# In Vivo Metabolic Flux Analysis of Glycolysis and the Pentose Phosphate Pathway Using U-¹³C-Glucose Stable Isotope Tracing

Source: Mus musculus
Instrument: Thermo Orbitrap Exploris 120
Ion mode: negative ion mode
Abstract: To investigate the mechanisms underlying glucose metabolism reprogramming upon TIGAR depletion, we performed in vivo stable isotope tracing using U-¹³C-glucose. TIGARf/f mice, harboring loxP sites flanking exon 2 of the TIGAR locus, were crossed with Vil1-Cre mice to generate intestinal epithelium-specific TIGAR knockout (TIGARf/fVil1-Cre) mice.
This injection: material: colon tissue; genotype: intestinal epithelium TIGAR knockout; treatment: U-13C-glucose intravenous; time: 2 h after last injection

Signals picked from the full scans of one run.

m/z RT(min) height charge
610.4098 0.51 3.6e5 -
457.3323 0.51 3.5e5 -
167.0201 0.51 3.3e5 -
881.5189 0.51 3.3e5 -
291.1384 0.51 3.2e5 -
437.2673 0.51 3.1e5 -
584.3580 0.51 2.9e5 -
628.1983 0.52 1.6e6 -
834.5285 0.52 1.2e6 1
530.2894 0.52 6.8e5 -
334.2106 0.52 6.7e5 -
473.3272 0.52 6.6e5 1
652.1985 0.52 5.0e5 -
169.1234 0.52 3.4e5 -
132.9002 0.52 3.1e5 -
526.2578 0.52 2.9e5 -
237.1496 0.52 2.5e5 -
564.3505 0.52 2.5e5 -
225.1496 0.52 2.4e5 -
857.5185 0.52 1.5e6 -
220.1013 0.52 1.2e6 -
414.2134 0.52 8.4e5 1
269.1395 0.52 6.4e5 -
596.3934 0.52 4.7e5 1
189.0029 0.52 2.7e5 -
602.3463 0.52 1.9e6 1
511.3042 0.52 1.2e6 -
215.1652 0.52 9.5e5 1
604.3626 0.52 8.7e5 -
609.3970 0.52 5.4e5 -
630.3776 0.52 2.9e5 -
247.1122 0.52 2.5e5 -
501.3005 0.52 2.4e5 -
606.3780 0.53 1.2e6 -
533.2886 0.53 9.6e5 1
883.5341 0.53 9.3e5 -
508.2763 0.53 6.9e5 -
409.2360 0.53 6.0e5 -
556.3265 0.53 4.9e5 -
539.3552 0.53 4.0e5 -
836.5412 0.53 3.7e5 -
558.2925 0.53 2.8e5 -
594.3777 0.53 2.7e5 -
564.3671 0.53 2.7e5 -
531.2727 0.53 1.6e6 1
859.5343 0.53 1.1e6 1
858.5218 0.53 7.6e5 -
566.3827 0.53 7.6e5 1
563.3467 0.53 6.9e5 -
833.5187 0.53 6.1e5 -
497.2883 0.53 5.0e5 -
504.2734 0.53 3.7e5 -
557.3198 0.53 3.6e5 -
731.3069 0.53 3.4e5 1
636.3493 0.53 2.9e5 -
638.2770 0.53 2.8e5 -
501.3221 0.53 2.4e5 -
213.1496 0.54 2.3e6 1
486.2829 0.54 2.0e6 1
253.0467 0.54 7.1e5 -
297.1344 0.54 5.6e5 -
629.2009 0.54 5.2e5 -
786.5290 0.54 4.1e5 -
530.3021 0.54 4.0e5 -
512.3081 0.54 3.6e5 -
716.3528 0.54 3.3e5 -
193.0254 0.54 3.3e5 -
807.5027 0.54 3.2e5 -
285.2072 0.54 2.9e5 -
882.5233 0.54 2.6e5 -
507.2729 0.54 2.3e6 -
187.1340 0.54 9.7e5 -
505.2571 0.54 6.7e5 -
564.2400 0.54 4.7e5 1
1049.6781 0.54 4.7e5 -
277.1227 0.54 4.5e5 -
405.1432 0.54 3.8e5 -
199.1703 0.54 3.6e5 -
490.3301 0.54 3.5e5 -
237.0802 0.54 2.5e5 -
568.3620 0.55 2.4e6 1
612.2609 0.55 1.2e6 -
481.2573 0.55 8.0e5 1
534.3565 0.55 5.2e5 -
450.2993 0.55 4.8e5 -
566.3460 0.55 4.1e5 1
605.3659 0.55 3.6e5 -
488.3143 0.55 2.8e5 -
576.3304 0.55 2.8e5 -
137.8918 0.55 2.6e5 -
360.1487 0.55 2.6e5 -
138.5877 0.55 2.6e5 -
606.2504 0.55 2.4e5 2
562.2243 0.55 2.3e6 1
504.3097 0.55 2.3e6 1
253.1445 0.55 1.9e6 -
460.2833 0.55 1.7e6 1
143.1078 0.55 1.7e6 -
540.3670 0.55 1.5e6 1
274.1119 0.55 9.1e5 -
